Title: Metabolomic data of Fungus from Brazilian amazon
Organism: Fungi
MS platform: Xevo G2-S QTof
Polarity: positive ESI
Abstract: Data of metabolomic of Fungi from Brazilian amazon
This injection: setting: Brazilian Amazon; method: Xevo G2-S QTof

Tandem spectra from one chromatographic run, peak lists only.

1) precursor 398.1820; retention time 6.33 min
189.0923 2
190.0526 3
210.1323 1
232.0981 2
270.1005 2
310.1320 3
318.1559 1
322.1336 2
323.1402 3
324.1433 2
328.1467 2
346.1658 6
357.0386 2
360.1451 1
362.1683 1
363.2156 1
364.1776 28
365.1816 6
366.1936 2
377.1875 1
378.6667 1
380.1752 6
381.1760 3
381.2327 1
382.1157 1
382.1899 2
390.1480 1
398.1861 100

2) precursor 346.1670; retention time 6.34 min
102.0108 4
102.0339 22
110.0186 7
111.0202 13
111.0789 8
112.0169 5
114.0525 5
118.0644 6
121.0981 4
123.0430 40
124.0488 5
140.0331 100
140.0691 5
141.0373 6
177.0518 10
204.0627 8
206.1142 11
216.0674 4
223.1193 6
224.1271 72
225.1286 10
234.0733 4
236.0908 29
262.0698 43
263.0714 9
280.0724 5
280.0814 12
346.1624 25

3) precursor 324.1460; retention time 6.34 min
107.0855 4
111.0440 8
112.0391 41
114.0553 40
115.0583 4
122.0235 11
123.0432 5
123.0806 26
124.0025 100
125.0061 6
126.0551 5
132.0677 7
138.0557 4
139.0384 54
140.0345 54
150.0556 6
152.0322 4
154.0486 15
156.0657 13
160.0610 4
164.0334 16
182.0441 63
183.0525 5
185.0598 4
192.1029 4
200.0556 32
204.0663 5
220.0999 4

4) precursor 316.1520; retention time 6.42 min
105.0688 9
107.0486 100
107.0851 2
108.0506 8
108.0555 3
112.0382 3
115.0578 3
119.0493 4
119.0852 3
124.0021 7
126.0173 3
126.0524 3
131.0497 4
133.0631 2
139.0245 8
140.0336 99
141.0399 3
145.1020 3
163.0758 11
170.1429 2
191.0710 6
192.0934 2
197.0485 3

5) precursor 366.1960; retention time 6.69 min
112.0415 5
123.0814 53
124.0842 5
138.0194 46
154.0504 13
198.1140 41
199.1183 5
202.1088 17
206.0846 4
216.1033 4
224.0936 100
225.0969 14
226.1133 6
232.1357 4
234.0776 3
234.1149 79
235.1182 14
242.1046 49
243.1068 8
244.1202 17
245.1241 4
270.1002 8
302.1799 5
320.1891 53
321.1938 15
330.1717 4
348.1858 4
366.1955 14

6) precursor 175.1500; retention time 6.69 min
105.0699 3
106.9918 2
107.0864 4
109.9685 1
117.0708 1
118.0462 1
119.0864 11
120.0885 1
121.0669 1
121.0993 1
121.1057 1
123.0467 1
125.0016 1
127.0040 1
133.1021 11
135.1151 1
144.0872 1
147.0804 2
147.1170 13
148.1219 2
149.0247 3
149.0964 3
149.1347 1
158.0035 4
159.0818 1
161.0591 1
161.0978 1
175.1491 100

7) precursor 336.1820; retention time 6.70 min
105.0714 26
110.0593 5
111.0433 9
112.0395 5
113.0616 12
119.0857 8
123.0442 100
123.0800 30
124.0040 8
124.0455 9
124.0507 7
126.0899 17
135.0809 6
138.0188 31
141.0551 6
147.0800 13
154.0501 5
154.0863 14
155.0342 6
165.0898 10
167.0374 23
178.1211 6
183.0160 8
184.0262 28
185.0473 11
198.0392 9
198.0475 6
206.0508 6

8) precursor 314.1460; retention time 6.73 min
106.0652 18
107.0493 20
107.0854 10
118.0651 6
119.0492 8
131.0489 9
134.0601 77
135.0786 18
144.0442 13
146.0602 5
148.0755 12
162.0549 58
163.0580 7
188.0702 5
204.0655 11
216.0658 80
217.0691 13
230.0452 100
230.0817 16
231.0483 16
232.0561 6
240.0656 6
241.0731 8
242.0812 25
243.0843 5
248.0553 11
254.0812 10
280.0965 6

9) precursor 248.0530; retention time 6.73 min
106.0633 4
134.0577 25
135.0609 2
144.0415 2
162.0526 23
163.0560 3
230.0418 100
231.0450 15
248.0520 14

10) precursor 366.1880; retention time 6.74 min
106.0635 3
112.0375 12
123.0788 15
124.0817 3
134.0576 7
136.0381 2
138.0165 100
138.0892 7
139.0191 9
140.0337 4
154.0481 10
162.0536 2
198.1100 8
224.0890 9
234.1086 9
235.1126 2
242.1001 4

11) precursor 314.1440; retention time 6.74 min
105.0687 7
106.0644 53
107.0485 52
107.0846 7
115.0528 9
116.0487 25
117.0550 7
118.0637 8
119.0480 23
120.0459 6
131.0481 21
133.0509 8
134.0589 100
135.0618 10
144.0433 34
146.0584 16
148.0738 10
160.0740 6
162.0534 40
170.0591 9
196.0740 12
212.0684 10
216.0639 18
230.0426 14
240.0635 11
242.0786 7
254.0787 6
280.0949 7

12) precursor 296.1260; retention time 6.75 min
107.0845 2
133.0629 2
135.0784 19
136.0817 2
162.0531 2
204.0629 6
216.0629 64
217.0661 10
228.0628 1
230.0782 8
231.0812 1
240.0625 2
241.0695 3
242.0779 5
254.0781 7
255.0835 3
278.1135 1
296.1248 100

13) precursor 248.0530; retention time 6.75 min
106.0639 51
107.0476 29
116.0477 21
117.0531 4
118.0633 5
119.0475 19
120.0501 2
131.0466 2
134.0582 100
135.0614 9
135.0779 7
144.0422 33
145.0451 4
146.0571 4
147.0406 2
162.0527 44
163.0554 5
230.0417 14
231.0449 2

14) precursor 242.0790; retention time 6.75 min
103.0531 14
106.0635 51
107.0475 53
115.0526 100
116.0494 14
119.0466 22
120.0434 34
127.0524 15
128.0612 28
131.0471 17
133.0528 14
134.0577 62
141.0672 59
144.0547 15
145.0621 19
150.0447 19
151.0522 73
152.0587 44
153.0556 36
154.0622 21
167.0714 73
168.0547 14
168.0765 33
169.0623 44
170.0585 46
171.0644 24
177.0553 23
196.0739 21

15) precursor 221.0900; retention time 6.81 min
103.0543 10
104.0618 11
105.0677 2
106.0415 3
107.0491 7
115.0540 4
117.0337 9
121.0647 4
122.0721 3
123.0077 24
124.0143 6
124.0511 3
131.0494 11
132.0565 8
133.0622 2
135.0443 12
145.0280 4
149.0597 30
150.0659 10
159.0442 16
160.0517 32
161.0566 5
163.0388 13
177.0549 50
178.0627 100
179.0657 11
206.0578 6

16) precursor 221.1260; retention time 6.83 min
150.0665 4
161.0589 14
167.0331 5
178.0616 82
179.0654 12
206.0565 100
207.0598 14

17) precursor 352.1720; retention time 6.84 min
102.0331 11
110.0189 1
111.0368 2
123.0464 2
123.0800 2
138.0188 1
155.1052 1
188.0887 1
210.0741 2
212.0898 1
222.1821 2
234.1501 1
250.1784 2
251.1871 1
256.0802 4
274.0911 1
295.2191 1
305.1616 1
306.1680 7
307.1736 2
314.1387 1
315.1418 1
333.1101 1
333.1378 1
333.2492 1
334.1631 4
334.2545 1
352.1738 100

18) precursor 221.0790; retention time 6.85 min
102.0324 1
110.0176 1
111.0187 1
140.0321 2
161.0566 2
167.0315 1
178.0599 15
179.0636 2
206.0546 18
207.0580 2
221.0782 100

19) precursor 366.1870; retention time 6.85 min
112.0378 9
123.0790 12
126.0539 3
136.0362 3
138.0172 100
138.0896 7
139.0200 9
140.0329 4
154.0480 10
180.1009 2
198.1102 8
206.0798 2
224.0898 11
234.1101 11
242.1003 5

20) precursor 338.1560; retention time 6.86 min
110.0589 5
123.0790 19
138.0173 100
139.0193 6
170.0779 7
196.0590 25
197.0587 4
198.0738 5
206.0422 6
214.0696 16
216.0833 4
216.1016 2
224.0533 20
224.0900 3
225.0568 4
234.1106 31
235.1142 5
242.0642 28
243.0649 2
260.0744 2
292.1523 9
320.1467 5
338.1569 5

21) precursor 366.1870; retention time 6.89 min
107.0487 16
112.0393 5
123.0798 59
124.0824 4
126.0544 4
138.0179 45
140.0329 8
154.0481 11
174.1121 4
198.1114 44
202.1065 14
208.0969 4
224.0913 100
225.0949 16
226.1056 11
234.1121 95
235.1154 15
236.1152 4
242.1018 59
243.1053 8
244.1166 17
270.0961 10
288.1071 4
302.1743 5
320.1844 54
321.1869 13
330.1690 6
366.1897 17

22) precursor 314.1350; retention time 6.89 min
106.0647 51
107.0490 100
107.0865 10
116.0471 9
117.0689 7
118.0658 6
119.0485 18
122.0587 7
128.0608 6
130.0644 7
131.0484 16
134.0588 94
135.0633 8
140.0325 21
144.0434 23
145.0274 6
145.0661 6
146.0585 9
148.0744 11
162.0538 39
163.0568 7
170.0622 5
172.0747 7
178.0621 5
183.0674 7
230.0420 11
240.0629 6
280.0934 7

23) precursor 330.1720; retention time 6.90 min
107.0492 52
108.0523 5
111.0802 6
114.0547 2
140.0341 100
140.0711 3
140.1370 3
141.0370 7
161.0594 6
168.0647 2
170.0803 2
187.0384 3
196.1328 4
206.1173 10
218.0806 5
220.0964 9
223.1196 5
224.1281 64
225.1309 10
246.0760 38
247.0791 6
264.0866 16
265.0895 3
302.1749 3
330.1697 18

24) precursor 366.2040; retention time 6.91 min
107.0494 72
108.0526 6
111.0806 8
112.0395 10
114.0551 3
123.0802 14
126.0552 5
136.0390 2
138.0185 100
138.0909 6
139.0219 8
140.0344 53
140.0705 2
141.0372 5
154.0501 11
156.1023 2
198.1123 8
206.0814 2
224.0919 10
224.1286 5
234.1123 8
235.1162 2
242.1021 5
262.0754 3

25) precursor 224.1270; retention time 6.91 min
126.0556 1
138.0154 1
138.0221 1
140.0335 22
140.0683 1
141.0370 1
141.9583 2
142.0409 1
158.0427 1
168.0645 1
193.0840 1
196.1303 1
197.0686 1
206.1157 2
224.1271 100

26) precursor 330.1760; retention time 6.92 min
107.0494 52
108.0524 5
111.0803 6
114.0550 3
140.0343 100
140.0708 4
141.0372 7
161.0596 6
168.0651 2
170.0811 3
187.0386 3
196.1332 4
206.1174 10
218.0812 6
220.0968 9
223.1202 5
224.1283 65
225.1311 10
246.0389 2
246.0764 41
247.0793 7
264.0868 12
265.0900 2
302.1751 3

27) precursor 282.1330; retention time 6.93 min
138.0172 1
151.0737 1
168.0275 2
169.0839 1
180.0653 1
192.0639 1
195.0506 3
198.0386 3
208.0583 3
209.0643 1
216.0487 1
218.0800 1
222.1107 7
223.1152 1
228.0843 1
232.0943 2
233.1021 5
234.1089 1
250.1044 1
251.1133 12
252.1167 3
264.1214 3
282.1320 100

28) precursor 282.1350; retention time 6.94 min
107.0508 8
108.0547 1
138.0197 1
140.0351 1
151.0780 1
168.0305 3
180.0665 1
192.0691 1
195.0551 3
198.0418 3
208.0634 3
209.0668 1
216.0517 1
218.0849 1
222.1150 7
223.1192 1
228.0902 1
232.0993 3
233.1076 4
234.1095 1
250.1118 1
251.1185 14
252.1216 2
264.1257 2
282.1376 100

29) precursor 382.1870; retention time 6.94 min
105.0700 3
111.0811 4
112.0399 4
121.0634 2
123.0814 24
138.0195 42
138.0925 15
140.0355 22
147.0805 3
150.0563 4
152.0710 3
154.0510 4
162.0558 4
163.0759 13
178.0516 7
179.0561 5
180.0681 10
191.0713 100
192.0744 13
198.1136 5
208.0990 3
215.1416 3
222.1129 3
224.0952 8
230.1203 3
232.0988 96
233.1017 19
244.0649 5

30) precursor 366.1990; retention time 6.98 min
107.0501 62
108.0530 6
111.0814 6
112.0402 9
114.0552 3
123.0812 11
126.0554 5
136.0405 3
138.0198 100
138.0922 5
139.0233 9
140.0353 49
141.0382 3
154.0511 10
174.1140 2
198.1145 8
206.0824 2
206.1195 3
224.0939 11
224.1290 5
234.1142 11
242.1055 5

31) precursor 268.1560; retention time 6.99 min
138.0200 3
184.0271 1
184.0620 34
185.0650 3
268.1568 100

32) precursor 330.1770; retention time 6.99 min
107.0495 54
108.0527 5
111.0806 6
114.0551 3
140.0346 100
140.0715 3
140.1375 2
141.0374 8
161.0598 7
168.0656 2
170.0812 2
187.0388 3
196.1336 4
206.1180 10
218.0814 6
220.0973 9
223.1206 5
224.1288 67
225.1316 10
246.0770 43
247.0799 7
264.0873 13
302.1755 3

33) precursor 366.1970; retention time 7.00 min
107.0487 80
108.0516 6
110.0951 3
112.0390 15
114.0536 3
123.0800 5
126.0544 3
136.0389 3
138.0176 100
138.0901 10
139.0206 9
140.0333 38
141.0361 3
154.0485 6
164.0328 2

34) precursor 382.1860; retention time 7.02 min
109.0663 3
112.0390 10
123.0799 35
124.0855 4
135.0782 3
138.0184 43
138.0909 11
139.0215 7
139.0751 4
140.0339 20
150.0514 3
154.0478 4
163.0762 11
178.0488 10
180.0658 17
191.0706 92
192.0752 11
198.1109 9
224.0932 6
225.0942 3
232.0971 100
233.1017 23
234.1039 3
243.1070 3
244.0651 3
262.0771 8
264.1252 3
280.0866 3

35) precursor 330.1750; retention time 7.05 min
105.0330 2
105.0697 4
106.0646 6
107.0488 100
107.0848 4
108.0519 7
112.0404 2
119.0486 4
122.0603 6
126.0530 2
133.0282 5
133.0656 2
134.0607 17
135.0636 2
135.0794 3
140.0337 64
141.0385 7
147.0451 3
161.0230 3

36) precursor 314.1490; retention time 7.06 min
107.0493 2
133.0647 2
134.0597 75
135.0632 8
135.0798 8
162.0544 19
163.0569 2
198.0544 3
204.0651 11
212.0339 4
216.0654 12
230.0448 100
230.0803 10
231.0478 16
232.0508 3
242.0815 4
244.0962 7
248.0551 57
249.0582 8
260.0907 3
296.1282 8

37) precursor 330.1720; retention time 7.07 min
107.0490 46
108.0519 3
111.0811 7
114.0546 4
123.0805 5
135.0797 2
140.0337 100
140.0712 4
141.0365 9
161.0606 8
168.0640 3
170.0798 2
187.0386 3
196.1324 5
206.1179 10
218.0799 5
220.0968 9
223.1206 4
224.1278 55
225.1302 11
229.0110 3
246.0389 29
246.0757 40
247.0778 7
264.0869 11
302.1731 3
312.1228 6
330.1694 17

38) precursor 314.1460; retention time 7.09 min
107.0491 3
107.0856 3
134.0595 79
135.0608 5
135.0800 7
162.0549 16
204.0657 10
212.0333 5
216.0656 16
230.0439 100
230.0799 9
231.0471 12
231.0808 3
232.0478 3
232.0987 2
242.0828 4
244.0944 6
248.0545 66
249.0571 7
250.0556 2
257.0840 2
260.0854 3
296.1272 14

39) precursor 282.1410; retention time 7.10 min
105.0698 50
107.0850 10
112.9866 10
115.0541 29
119.0483 10
124.0390 17
125.0222 16
127.0262 28
133.0646 44
137.0115 100
138.0161 12
139.9976 51
143.0488 17
152.0340 23
154.0133 29
155.0205 23
160.0753 16
161.0595 30
167.0331 20
167.9926 97
168.0293 18
170.0594 19
180.0289 16
183.0163 71
198.0410 22
216.0650 14
219.0522 10
234.0761 26

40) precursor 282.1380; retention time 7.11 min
172.0603 1
184.0604 2
198.0399 19
198.0779 1
198.1623 1
199.0431 2
200.0522 1
216.0503 1
226.1071 1
240.1230 1
249.0996 1
254.1383 1
264.1235 10
265.1262 2
282.1389 100

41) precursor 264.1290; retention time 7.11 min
107.0852 3
124.0387 3
132.0803 5
133.0645 3
135.0800 23
136.0834 3
152.0335 5
172.0616 8
184.0602 45
185.0632 5
194.0442 4
198.0399 4
198.0752 6
200.0699 4
206.0809 5
208.0594 3
209.0675 3
216.0642 3
217.0718 3
222.0757 8
232.0961 5
234.0760 100
234.2092 3
235.0795 15
236.0882 5
248.0915 10
249.0994 48
250.1022 8

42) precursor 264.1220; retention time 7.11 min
105.0695 14
107.0852 9
115.0537 6
124.0386 11
132.0800 6
133.0643 26
135.0799 16
143.0483 6
152.0334 9
156.0283 6
160.0750 8
161.0592 26
167.0332 8
169.0361 7
170.0588 11
178.0856 11
179.0693 7
184.0598 15
188.0698 6
189.0540 6
194.0441 7
198.0546 8
206.0804 9
216.0651 19
219.0521 6
234.0757 100
235.0792 15
248.0912 10

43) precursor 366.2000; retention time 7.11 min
105.0693 14
107.0852 9
110.0953 4
112.0384 11
115.0532 3
117.0679 2
123.0799 4
124.0384 5
126.0548 3
132.0807 4
133.0641 11
135.0803 6
136.0386 3
138.0180 100
138.0903 7
139.0211 10
140.0332 8
152.0341 3
154.0489 6
156.0283 2
161.0578 4
180.1001 2

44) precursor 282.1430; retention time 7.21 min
135.0799 7
172.0602 5
183.0158 12
184.0600 20
185.0625 2
198.0395 100
198.0758 7
199.0428 10
200.0531 5
210.0747 3
212.0912 2
216.0501 3
222.0756 3
234.0758 22
235.0788 3
248.0909 3
249.0991 15
250.1018 3
264.1228 15
265.1251 3

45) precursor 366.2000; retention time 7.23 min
112.0375 7
123.0787 10
126.0528 3
136.0370 3
138.0167 100
138.0889 5
139.0195 8
140.0318 5
154.0475 10
156.0998 2
174.1099 2
198.1098 6
206.0780 2
224.0889 11
234.1095 11
242.0992 3

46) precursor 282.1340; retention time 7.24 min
138.0163 1
172.0578 1
184.0574 1
198.0369 12
198.0724 1
199.0400 1
200.0493 1
216.0474 1
226.1046 1
254.1333 1
264.1194 8
265.1220 1
282.1302 100

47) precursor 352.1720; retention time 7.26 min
105.0690 20
112.0387 17
114.0891 30
123.0804 100
124.0005 31
124.0052 15
124.0749 74
125.0599 32
135.0791 23
136.0743 9
138.0126 11
138.0210 12
140.0353 20
142.0856 16
149.0624 9
152.0322 10
164.0707 13
166.0857 14
167.0689 25
178.0849 11
184.0975 35
192.0671 18
192.0988 15
210.0744 60
211.0801 11
220.0973 28
228.0834 28
274.0742 14

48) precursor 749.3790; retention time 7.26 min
154.0484 73
175.1482 17
198.1115 29
224.0902 25
226.1059 22
230.0780 53
234.1118 22
240.1228 43
244.1168 33
250.1054 34
268.1160 25
286.1810 55
292.0782 64
326.1714 83
342.1643 18
356.1855 18
370.1624 17
372.2506 15
388.1710 100
396.2513 15
400.2465 35
401.2497 15
418.2564 23
424.2472 25
428.2416 15
442.2601 27
452.2401 16
470.2539 39

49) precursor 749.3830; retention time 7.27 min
154.0481 15
198.1107 10
208.0956 7
224.0890 9
226.1040 6
230.0771 50
240.1207 16
244.1159 15
246.0712 7
248.0913 6
250.1060 12
252.1205 8
268.1155 9
274.0678 15
286.1778 18
292.0772 58
320.1825 6
326.1692 91
342.1638 18
352.1489 10
356.1825 7
370.1606 24
388.1706 100
400.2454 16
418.2562 11
442.2533 12
443.2583 8
470.2495 13

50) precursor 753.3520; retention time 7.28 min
388.1680 100
389.1707 26
390.1721 5
753.3463 60

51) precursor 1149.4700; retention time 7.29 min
112.0378 15
123.0786 17
138.0170 99
140.0317 10
377.1241 11
421.1142 14
491.1539 21
537.1593 25
538.1643 10
610.2274 16
611.2308 10
612.2070 10
614.2220 15
623.2346 82
624.2390 44
625.2473 35
626.2518 14
667.2240 12
668.2285 10
678.2887 10
694.2845 100
695.2878 51
696.2980 60
697.3013 26
740.2866 16
785.2874 31
786.2898 13
787.2869 34
